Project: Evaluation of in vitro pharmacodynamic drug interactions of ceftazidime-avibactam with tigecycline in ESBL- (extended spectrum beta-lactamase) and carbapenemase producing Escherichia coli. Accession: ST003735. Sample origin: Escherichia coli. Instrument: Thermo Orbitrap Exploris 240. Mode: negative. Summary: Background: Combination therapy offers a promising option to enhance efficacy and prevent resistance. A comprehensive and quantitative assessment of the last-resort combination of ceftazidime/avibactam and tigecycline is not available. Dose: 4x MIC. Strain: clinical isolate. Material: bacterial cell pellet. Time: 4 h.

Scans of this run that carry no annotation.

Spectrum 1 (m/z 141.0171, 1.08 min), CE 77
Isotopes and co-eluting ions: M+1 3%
#mz;Abundance
59.014;999

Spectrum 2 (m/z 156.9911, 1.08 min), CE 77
#mz;Abundance
41.967;171
59.014;999
83.002;181

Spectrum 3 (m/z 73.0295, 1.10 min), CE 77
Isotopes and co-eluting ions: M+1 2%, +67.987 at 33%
#mz;Abundance
54.022;6
73.030;999

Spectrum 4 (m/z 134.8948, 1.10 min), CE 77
#mz;Abundance
99.926;126
134.895;999

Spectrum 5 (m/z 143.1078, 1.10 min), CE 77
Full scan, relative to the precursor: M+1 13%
#mz;Abundance
49.982;62
143.108;999

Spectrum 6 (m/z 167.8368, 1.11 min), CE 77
#mz;Abundance
40.547;87
45.826;85
51.897;84
53.261;82
120.682;90
132.868;999
167.837;102

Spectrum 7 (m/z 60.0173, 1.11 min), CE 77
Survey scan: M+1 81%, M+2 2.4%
#mz;Abundance
60.017;999

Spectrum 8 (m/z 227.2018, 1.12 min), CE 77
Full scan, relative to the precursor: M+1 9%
#mz;Abundance
80.640;85
227.202;999

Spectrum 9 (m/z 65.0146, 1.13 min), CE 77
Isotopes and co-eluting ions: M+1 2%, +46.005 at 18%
#mz;Abundance
52.863;19
65.015;999

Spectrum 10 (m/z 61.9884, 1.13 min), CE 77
#mz;Abundance
45.994;87
61.988;999

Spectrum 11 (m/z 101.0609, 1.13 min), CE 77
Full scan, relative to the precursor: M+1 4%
#mz;Abundance
83.931;71
101.061;999

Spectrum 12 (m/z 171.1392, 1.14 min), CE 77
#mz;Abundance
127.113;104
171.139;999

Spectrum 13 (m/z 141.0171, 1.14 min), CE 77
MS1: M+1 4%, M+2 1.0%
#mz;Abundance
59.014;999

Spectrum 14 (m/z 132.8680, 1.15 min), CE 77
#mz;Abundance
65.015;75
132.868;999

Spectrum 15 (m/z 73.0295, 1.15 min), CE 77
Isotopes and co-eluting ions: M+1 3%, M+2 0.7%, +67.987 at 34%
#mz;Abundance
73.030;999

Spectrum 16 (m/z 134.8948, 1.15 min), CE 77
#mz;Abundance
46.301;10
82.186;10
99.926;126
134.895;999

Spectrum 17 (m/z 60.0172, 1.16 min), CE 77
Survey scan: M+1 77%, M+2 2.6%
#mz;Abundance
59.985;8
60.017;999

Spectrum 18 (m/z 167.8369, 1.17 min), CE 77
#mz;Abundance
94.027;48
101.062;47
132.868;999
167.837;108

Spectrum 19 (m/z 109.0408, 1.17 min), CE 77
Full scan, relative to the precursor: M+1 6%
#mz;Abundance
41.999;119
50.004;215
58.030;172
67.030;999
76.970;120
82.030;258
109.041;601

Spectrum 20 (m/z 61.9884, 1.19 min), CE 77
#mz;Abundance
45.993;82
61.988;999

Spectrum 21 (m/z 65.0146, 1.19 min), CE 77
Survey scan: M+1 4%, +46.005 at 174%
#mz;Abundance
60.106;17
65.015;999

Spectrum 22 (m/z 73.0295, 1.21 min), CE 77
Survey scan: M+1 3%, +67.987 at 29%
#mz;Abundance
73.030;999

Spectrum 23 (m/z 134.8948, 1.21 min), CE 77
#mz;Abundance
99.926;133
107.052;16
134.895;999

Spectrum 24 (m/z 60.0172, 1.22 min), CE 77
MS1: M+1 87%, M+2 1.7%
#mz;Abundance
59.986;8
60.017;999

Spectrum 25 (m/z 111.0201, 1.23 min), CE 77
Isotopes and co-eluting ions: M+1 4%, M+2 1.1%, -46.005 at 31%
#mz;Abundance
41.999;999
111.020;793

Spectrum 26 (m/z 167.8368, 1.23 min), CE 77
#mz;Abundance
86.255;68
89.293;63
95.100;64
132.868;999
167.836;80

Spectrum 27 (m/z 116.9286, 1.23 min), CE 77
#mz;Abundance
90.010;75
99.926;371
116.929;999

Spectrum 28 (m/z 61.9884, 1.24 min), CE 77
#mz;Abundance
45.994;81
61.988;999

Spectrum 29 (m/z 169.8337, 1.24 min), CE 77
#mz;Abundance
40.930;86
132.868;248
134.865;999
169.834;178

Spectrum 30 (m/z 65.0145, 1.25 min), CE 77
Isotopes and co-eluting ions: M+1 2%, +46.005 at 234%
#mz;Abundance
64.007;36
65.015;999

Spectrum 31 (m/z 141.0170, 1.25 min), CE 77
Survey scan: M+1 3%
#mz;Abundance
59.014;999

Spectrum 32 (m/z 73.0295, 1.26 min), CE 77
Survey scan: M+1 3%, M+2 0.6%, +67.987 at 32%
#mz;Abundance
48.575;10
73.030;999

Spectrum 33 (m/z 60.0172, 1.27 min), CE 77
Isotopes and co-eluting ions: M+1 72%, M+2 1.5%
#mz;Abundance
59.014;5
59.985;14
60.017;999

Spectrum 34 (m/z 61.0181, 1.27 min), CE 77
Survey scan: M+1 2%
#mz;Abundance
60.993;7
61.018;999

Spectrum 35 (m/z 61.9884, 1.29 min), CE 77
#mz;Abundance
45.994;91
61.988;999

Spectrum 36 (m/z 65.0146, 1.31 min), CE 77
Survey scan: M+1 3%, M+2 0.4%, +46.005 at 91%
#mz;Abundance
64.007;24
65.015;999

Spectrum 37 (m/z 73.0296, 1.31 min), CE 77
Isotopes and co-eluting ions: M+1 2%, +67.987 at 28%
#mz;Abundance
49.956;10
73.030;999

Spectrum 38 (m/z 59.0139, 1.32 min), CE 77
#mz;Abundance
41.780;346
59.014;999

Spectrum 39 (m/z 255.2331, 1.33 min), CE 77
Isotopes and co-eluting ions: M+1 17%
#mz;Abundance
83.935;9
255.233;999

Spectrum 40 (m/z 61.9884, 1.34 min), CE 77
#mz;Abundance
45.994;69
61.988;999

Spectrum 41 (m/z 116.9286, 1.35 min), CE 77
#mz;Abundance
90.010;59
99.926;351
116.929;999

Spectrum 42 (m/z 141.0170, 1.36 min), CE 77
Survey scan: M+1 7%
#mz;Abundance
59.014;999

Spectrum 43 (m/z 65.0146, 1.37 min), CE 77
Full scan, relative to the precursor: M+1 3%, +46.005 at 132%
#mz;Abundance
64.007;31
65.015;999

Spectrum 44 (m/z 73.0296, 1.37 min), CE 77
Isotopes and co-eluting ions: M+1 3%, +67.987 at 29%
#mz;Abundance
72.993;36
73.030;999

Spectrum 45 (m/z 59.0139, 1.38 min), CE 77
#mz;Abundance
43.281;329
59.014;999

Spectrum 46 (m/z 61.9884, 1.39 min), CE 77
#mz;Abundance
45.994;73
61.988;999

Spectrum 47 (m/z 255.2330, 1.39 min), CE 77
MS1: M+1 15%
#mz;Abundance
255.164;11
255.233;999

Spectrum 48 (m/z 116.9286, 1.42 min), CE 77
#mz;Abundance
90.010;98
99.926;402
116.929;999

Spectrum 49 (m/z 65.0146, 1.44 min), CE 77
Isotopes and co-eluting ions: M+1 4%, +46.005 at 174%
#mz;Abundance
64.007;25
65.015;999

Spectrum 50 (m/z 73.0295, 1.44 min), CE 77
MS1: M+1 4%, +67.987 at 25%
#mz;Abundance
72.993;29
73.030;999

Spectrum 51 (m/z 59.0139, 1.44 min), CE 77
#mz;Abundance
59.014;999

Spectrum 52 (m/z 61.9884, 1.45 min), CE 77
#mz;Abundance
45.994;65
61.988;999

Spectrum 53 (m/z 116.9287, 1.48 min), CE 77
#mz;Abundance
90.010;107
99.926;401
116.929;999

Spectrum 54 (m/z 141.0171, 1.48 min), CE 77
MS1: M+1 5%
#mz;Abundance
59.014;999
114.010;107
141.021;78

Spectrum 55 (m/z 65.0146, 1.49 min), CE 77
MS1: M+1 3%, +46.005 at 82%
#mz;Abundance
64.007;26
65.015;999

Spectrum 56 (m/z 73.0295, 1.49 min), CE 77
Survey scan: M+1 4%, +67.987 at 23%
#mz;Abundance
72.993;22
73.030;999

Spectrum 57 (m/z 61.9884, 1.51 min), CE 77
#mz;Abundance
45.994;69
61.988;999

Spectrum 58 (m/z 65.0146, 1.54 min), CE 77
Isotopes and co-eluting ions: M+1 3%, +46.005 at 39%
#mz;Abundance
64.007;26
65.015;999

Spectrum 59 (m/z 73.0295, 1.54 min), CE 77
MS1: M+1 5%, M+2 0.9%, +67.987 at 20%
#mz;Abundance
44.998;12
73.030;999

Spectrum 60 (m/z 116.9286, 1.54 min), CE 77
#mz;Abundance
90.010;101
99.926;394
116.929;999

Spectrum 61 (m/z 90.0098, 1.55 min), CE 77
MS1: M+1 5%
#mz;Abundance
40.206;12
42.707;12
46.663;11
54.781;11
61.345;11
64.007;27
90.010;999

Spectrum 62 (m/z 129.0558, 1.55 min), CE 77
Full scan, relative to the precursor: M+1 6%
#mz;Abundance
63.908;178
129.057;999

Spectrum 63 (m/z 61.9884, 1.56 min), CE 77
#mz;Abundance
45.994;65
61.988;999

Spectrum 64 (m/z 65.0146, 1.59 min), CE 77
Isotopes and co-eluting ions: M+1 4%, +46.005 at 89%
#mz;Abundance
64.007;27
65.015;999

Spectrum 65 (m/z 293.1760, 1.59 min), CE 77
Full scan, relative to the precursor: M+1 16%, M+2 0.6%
#mz;Abundance
71.014;52
192.116;74
203.870;42
220.147;487
221.155;999
236.106;652
293.178;60

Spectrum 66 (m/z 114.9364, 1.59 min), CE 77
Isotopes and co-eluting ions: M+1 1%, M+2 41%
#mz;Abundance
41.999;10
73.041;11
104.126;7
114.936;999

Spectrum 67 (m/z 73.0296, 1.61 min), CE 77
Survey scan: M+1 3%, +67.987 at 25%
#mz;Abundance
73.030;999

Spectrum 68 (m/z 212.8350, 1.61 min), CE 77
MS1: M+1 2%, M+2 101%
#mz;Abundance
114.936;999
123.902;326
212.835;98

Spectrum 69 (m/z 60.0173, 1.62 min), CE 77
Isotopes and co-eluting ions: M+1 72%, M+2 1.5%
#mz;Abundance
59.985;20
60.017;999

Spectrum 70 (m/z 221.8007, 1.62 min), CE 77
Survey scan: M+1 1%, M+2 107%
#mz;Abundance
123.902;999
221.799;116

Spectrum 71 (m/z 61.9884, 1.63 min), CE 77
#mz;Abundance
45.994;76
61.988;999

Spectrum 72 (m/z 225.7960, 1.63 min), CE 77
#mz;Abundance
123.903;240
125.900;999
127.897;212
225.796;182

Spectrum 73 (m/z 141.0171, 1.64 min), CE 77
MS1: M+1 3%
#mz;Abundance
59.014;999

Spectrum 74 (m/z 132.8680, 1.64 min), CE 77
#mz;Abundance
65.015;104
92.026;31
106.041;72
132.868;999
